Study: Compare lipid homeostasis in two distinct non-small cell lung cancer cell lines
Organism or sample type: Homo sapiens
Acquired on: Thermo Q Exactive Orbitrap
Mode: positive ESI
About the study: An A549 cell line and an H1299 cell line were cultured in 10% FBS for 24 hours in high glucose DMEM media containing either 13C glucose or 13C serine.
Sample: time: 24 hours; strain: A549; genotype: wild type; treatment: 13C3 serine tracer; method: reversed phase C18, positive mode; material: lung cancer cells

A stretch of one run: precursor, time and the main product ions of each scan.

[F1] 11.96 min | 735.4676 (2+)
peak_mz: 126.055; 138.055; 144.065; 184.073; 185.077; 186.076; 204.086; 264.268; 265.271; 266.275
Int.: 19.75; 12.48; 14.00; 100.00; 15.27; 14.05; 11.35; 39.87; 11.65; 8.47

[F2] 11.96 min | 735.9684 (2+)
peak_mz: 126.055; 138.055; 144.065; 184.073; 185.077; 186.076; 204.086; 264.268; 265.272; 266.275
Int.: 23.50; 13.70; 16.30; 100.00; 16.55; 16.78; 12.10; 24.27; 13.33; 29.39

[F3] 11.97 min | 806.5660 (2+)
peak_mz: 67.054; 81.070; 86.096; 95.085; 109.101; 146.982; 184.073; 601.520; 623.499; 747.490
Int.: 4.53; 9.56; 31.49; 9.77; 4.52; 100.00; 29.05; 15.34; 50.00; 9.52

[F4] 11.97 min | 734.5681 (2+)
peak_mz: 86.096; 184.073; 185.077; 264.268
Int.: 6.88; 100.00; 5.51; 6.93

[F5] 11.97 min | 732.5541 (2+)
peak_mz: 86.096; 184.073; 185.077
Int.: 7.25; 100.00; 7.90

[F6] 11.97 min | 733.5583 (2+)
peak_mz: 86.096; 125.000; 184.073; 185.077
Int.: 8.37; 4.12; 100.00; 8.22

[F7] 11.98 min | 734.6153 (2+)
peak_mz: 86.096; 184.073; 185.077; 264.268
Int.: 7.74; 100.00; 5.93; 5.92

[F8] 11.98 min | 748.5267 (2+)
peak_mz: 86.096; 184.073; 185.077; 186.077
Int.: 8.80; 100.00; 23.34; 9.74

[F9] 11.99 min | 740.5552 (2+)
peak_mz: 57.070; 71.085; 83.085; 85.101; 86.096; 146.982; 184.073; 535.508; 557.489; 681.482
Int.: 56.49; 51.37; 19.47; 40.28; 60.06; 100.00; 21.31; 47.19; 23.13; 61.72

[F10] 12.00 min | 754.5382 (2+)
peak_mz: 81.070; 86.096; 95.085; 146.982; 184.073; 327.289; 570.522; 571.528; 613.517; 695.518
Int.: 15.47; 55.42; 16.64; 96.97; 40.99; 24.83; 17.13; 100.00; 22.17; 42.19

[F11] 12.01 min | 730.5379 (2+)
peak_mz: 67.054; 69.070; 81.070; 83.085; 95.085; 97.101; 121.101; 135.117; 184.073; 589.518
Int.: 13.49; 20.83; 21.83; 16.83; 25.78; 16.43; 13.68; 13.12; 31.27; 100.00

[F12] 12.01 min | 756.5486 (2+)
peak_mz: 57.070; 71.085; 85.101; 86.096; 95.085; 146.982; 184.073; 551.500; 573.472; 697.470
Int.: 9.64; 9.09; 7.53; 39.38; 12.24; 100.00; 25.59; 21.42; 26.03; 10.94

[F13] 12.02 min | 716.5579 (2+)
peak_mz: 86.096; 184.073
Int.: 7.56; 100.00

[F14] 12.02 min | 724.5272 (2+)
peak_mz: 67.054; 79.054; 81.070; 93.070; 95.085; 119.085; 121.101; 266.283; 361.273; 364.260
Int.: 50.88; 36.33; 57.91; 49.76; 58.11; 36.91; 32.40; 43.48; 100.00; 62.01

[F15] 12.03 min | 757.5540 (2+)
peak_mz: 57.070; 71.085; 86.096; 95.085; 146.982; 184.073; 314.084; 552.506; 574.485; 698.476
Int.: 9.00; 7.57; 27.86; 6.90; 100.00; 14.12; 6.06; 22.95; 27.73; 9.10

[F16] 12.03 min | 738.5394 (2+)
peak_mz: 81.070; 86.096; 146.982; 184.073; 185.077; 186.077; 264.268; 266.275; 279.268; 679.466
Int.: 18.21; 55.22; 100.00; 98.88; 28.64; 23.69; 21.19; 36.40; 27.76; 35.84

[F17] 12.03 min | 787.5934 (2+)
peak_mz: 86.096; 184.073; 185.077; 186.078
Int.: 8.53; 100.00; 29.13; 20.52

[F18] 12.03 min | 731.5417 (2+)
peak_mz: 86.096; 184.073
Int.: 7.66; 100.00

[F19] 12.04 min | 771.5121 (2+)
peak_mz: 81.070; 93.070; 120.966; 164.008; 184.073; 279.268; 487.220; 488.224; 630.493; 728.468
Int.: 17.00; 15.81; 100.00; 74.07; 21.91; 16.63; 16.70; 20.85; 52.29; 49.46

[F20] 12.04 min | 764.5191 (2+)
peak_mz: 57.070; 81.070; 95.085; 97.101; 120.966; 146.982; 164.008; 184.073; 601.517; 623.498
Int.: 11.65; 18.19; 16.21; 11.86; 100.00; 17.52; 98.58; 23.60; 39.65; 89.16

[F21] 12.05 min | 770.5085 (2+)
peak_mz: 67.054; 81.070; 95.085; 120.966; 145.998; 164.008; 279.267; 487.220; 629.489; 727.468
Int.: 21.51; 19.35; 21.91; 100.00; 21.26; 77.83; 23.66; 27.93; 65.23; 50.83

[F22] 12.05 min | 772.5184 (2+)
peak_mz: 86.096; 184.073
Int.: 7.64; 100.00

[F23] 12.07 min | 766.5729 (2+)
peak_mz: 57.070; 67.054; 71.085; 81.070; 86.096; 91.054; 95.085; 184.073; 341.304; 625.518
Int.: 10.51; 10.01; 9.02; 10.32; 8.63; 8.06; 13.43; 100.00; 21.09; 30.27

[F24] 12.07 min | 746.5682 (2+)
peak_mz: 86.096; 120.966; 164.008; 184.073
Int.: 7.68; 7.15; 5.50; 100.00

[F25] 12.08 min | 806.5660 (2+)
peak_mz: 81.070; 86.096; 93.070; 95.086; 146.982; 184.073; 601.519; 623.499; 747.488
Int.: 5.14; 32.96; 4.02; 5.95; 100.00; 21.28; 14.64; 65.67; 10.63

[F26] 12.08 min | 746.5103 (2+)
peak_mz: 86.096; 120.966; 164.008; 184.073
Int.: 7.34; 8.33; 7.09; 100.00

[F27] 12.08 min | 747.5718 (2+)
peak_mz: 86.096; 120.966; 164.008; 184.073; 185.077; 606.490; 704.468
Int.: 9.39; 11.83; 9.47; 100.00; 14.84; 4.76; 5.33

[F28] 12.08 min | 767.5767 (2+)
peak_mz: 57.070; 81.070; 86.096; 95.085; 125.000; 184.073; 185.077; 341.304; 342.308; 626.520
Int.: 5.90; 5.64; 9.43; 7.30; 4.77; 100.00; 12.96; 6.23; 5.18; 13.96

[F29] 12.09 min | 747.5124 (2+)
peak_mz: 81.070; 86.096; 120.966; 145.998; 164.008; 184.073; 185.077; 279.267; 606.491; 704.469
Int.: 6.83; 9.59; 40.80; 6.17; 34.25; 100.00; 13.27; 6.17; 18.80; 16.22

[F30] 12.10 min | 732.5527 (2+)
peak_mz: 86.096; 184.073; 185.077
Int.: 7.55; 100.00; 4.02

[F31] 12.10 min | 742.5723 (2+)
peak_mz: 67.054; 81.070; 86.096; 95.085; 109.101; 184.073; 601.518
Int.: 4.93; 5.44; 9.67; 7.37; 4.32; 100.00; 18.44

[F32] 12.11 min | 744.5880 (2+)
peak_mz: 86.096; 184.073
Int.: 8.28; 100.00

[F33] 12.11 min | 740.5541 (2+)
peak_mz: 57.034; 57.070; 71.085; 85.101; 86.096; 146.982; 184.073; 535.506; 557.491; 681.482
Int.: 23.99; 73.68; 72.46; 49.46; 80.57; 100.00; 16.17; 53.96; 38.99; 67.04

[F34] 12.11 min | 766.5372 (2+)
peak_mz: 86.096; 184.073; 625.519
Int.: 9.09; 100.00; 5.25

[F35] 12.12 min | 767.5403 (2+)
peak_mz: 86.096; 184.073; 185.077; 626.522
Int.: 7.60; 100.00; 13.88; 4.97

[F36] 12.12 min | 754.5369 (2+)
peak_mz: 57.070; 67.054; 71.085; 81.070; 85.101; 95.085; 104.107; 132.102; 327.288; 613.517
Int.: 33.25; 24.39; 41.55; 24.74; 24.00; 44.51; 75.93; 27.95; 100.00; 77.69

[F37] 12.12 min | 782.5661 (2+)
peak_mz: 57.070; 81.070; 83.085; 86.096; 95.085; 146.981; 184.073; 577.516; 599.499; 723.493
Int.: 6.66; 4.28; 5.83; 31.42; 7.58; 84.18; 100.00; 16.13; 37.45; 8.53

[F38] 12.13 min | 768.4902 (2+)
peak_mz: 81.070; 86.096; 95.085; 124.937; 167.979; 184.073; 185.077; 625.519; 627.533; 768.489
Int.: 4.67; 10.96; 6.69; 6.28; 11.55; 100.00; 9.53; 5.23; 12.09; 9.76

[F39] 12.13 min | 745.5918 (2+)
peak_mz: 86.096; 184.073; 185.076
Int.: 6.98; 100.00; 13.40

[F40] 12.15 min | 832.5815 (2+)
peak_mz: 67.054; 81.070; 83.086; 86.096; 95.085; 146.981; 184.073; 627.529; 649.514; 773.503
Int.: 5.99; 5.65; 5.08; 39.09; 6.64; 100.00; 33.52; 13.68; 60.11; 9.92

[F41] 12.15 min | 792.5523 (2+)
peak_mz: 86.096; 184.073
Int.: 8.58; 100.00

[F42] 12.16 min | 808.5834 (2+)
peak_mz: 86.096; 184.073
Int.: 9.54; 100.00

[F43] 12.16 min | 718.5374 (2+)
peak_mz: 57.070; 71.085; 81.070; 83.085; 86.096; 95.085; 184.073; 577.517
Int.: 4.66; 4.11; 4.24; 4.60; 6.71; 6.06; 100.00; 26.34

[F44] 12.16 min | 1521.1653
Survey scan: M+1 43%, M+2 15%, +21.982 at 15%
peak_mz: 125.000; 184.073; 185.076
Int.: 5.83; 100.00; 5.98

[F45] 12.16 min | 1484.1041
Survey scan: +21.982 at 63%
peak_mz: 125.000; 184.073; 760.584
Int.: 5.55; 100.00; 4.35

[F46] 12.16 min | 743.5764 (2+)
peak_mz: 86.096; 184.073; 185.077; 602.519
Int.: 8.03; 100.00; 14.17; 5.91

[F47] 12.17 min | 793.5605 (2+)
peak_mz: 57.070; 69.070; 81.070; 83.085; 86.096; 95.085; 109.101; 184.073; 185.077; 605.549
Int.: 8.18; 7.67; 10.24; 6.59; 9.28; 11.40; 7.32; 100.00; 10.57; 30.52

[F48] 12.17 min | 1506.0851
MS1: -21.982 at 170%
peak_mz: 146.981; 184.073; 577.518; 599.499; 723.492; 782.566
Int.: 100.00; 62.50; 36.52; 89.11; 74.90; 67.92

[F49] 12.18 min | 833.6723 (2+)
peak_mz: 58.065; 74.096; 146.982
Int.: 4.01; 100.00; 7.13

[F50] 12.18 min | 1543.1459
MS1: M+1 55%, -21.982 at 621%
peak_mz: 146.981; 184.073; 577.518; 578.520; 599.499; 600.502; 723.491; 724.494; 782.565; 783.568
Int.: 100.00; 9.89; 23.43; 12.67; 62.45; 35.77; 44.36; 28.96; 48.58; 36.89

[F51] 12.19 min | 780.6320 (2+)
peak_mz: 86.096; 95.086; 104.107; 132.102; 178.107; 184.073; 353.303; 504.342; 639.531; 780.633
Int.: 15.32; 5.83; 100.00; 25.81; 5.28; 13.01; 6.90; 4.17; 5.54; 40.77

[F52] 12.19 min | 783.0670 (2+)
peak_mz: 57.070; 81.070; 86.096; 95.085; 146.981; 577.519; 578.522; 599.498; 600.503; 723.492
Int.: 6.21; 6.67; 29.30; 6.88; 100.00; 16.14; 4.85; 28.69; 9.99; 6.43

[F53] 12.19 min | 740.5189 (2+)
peak_mz: 57.070; 71.086; 83.086; 95.085; 109.101; 120.966; 164.008; 577.517; 599.499; 697.479
Int.: 13.73; 10.83; 8.09; 12.30; 7.13; 86.91; 100.00; 43.85; 50.78; 9.67

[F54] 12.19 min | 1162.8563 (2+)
peak_mz: 467.251; 577.518; 578.520; 599.499; 600.503; 723.492; 724.495; 782.565; 783.568; 784.568
Int.: 5.42; 40.72; 15.05; 95.26; 30.93; 65.97; 26.98; 100.00; 46.31; 4.96

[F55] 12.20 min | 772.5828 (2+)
peak_mz: 86.096; 184.073
Int.: 8.74; 100.00

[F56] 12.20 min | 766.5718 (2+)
peak_mz: 86.096; 184.073; 625.511
Int.: 11.55; 100.00; 4.84

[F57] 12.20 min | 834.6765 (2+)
peak_mz: 74.096; 86.096; 184.073
Int.: 33.96; 9.24; 100.00

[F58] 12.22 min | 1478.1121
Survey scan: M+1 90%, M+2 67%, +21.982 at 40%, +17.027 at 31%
peak_mz: 125.000; 184.073; 760.582
Int.: 5.98; 100.00; 4.07

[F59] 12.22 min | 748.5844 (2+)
peak_mz: 86.096; 125.000; 184.073; 385.272
Int.: 7.43; 4.01; 100.00; 5.59

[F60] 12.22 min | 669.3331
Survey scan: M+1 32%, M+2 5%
peak_mz: 57.070; 71.086; 81.070; 85.101; 91.991; 95.086; 97.101; 205.117; 324.924; 340.005
Int.: 100.00; 56.59; 54.25; 64.50; 80.18; 61.87; 41.14; 39.79; 51.76; 97.75
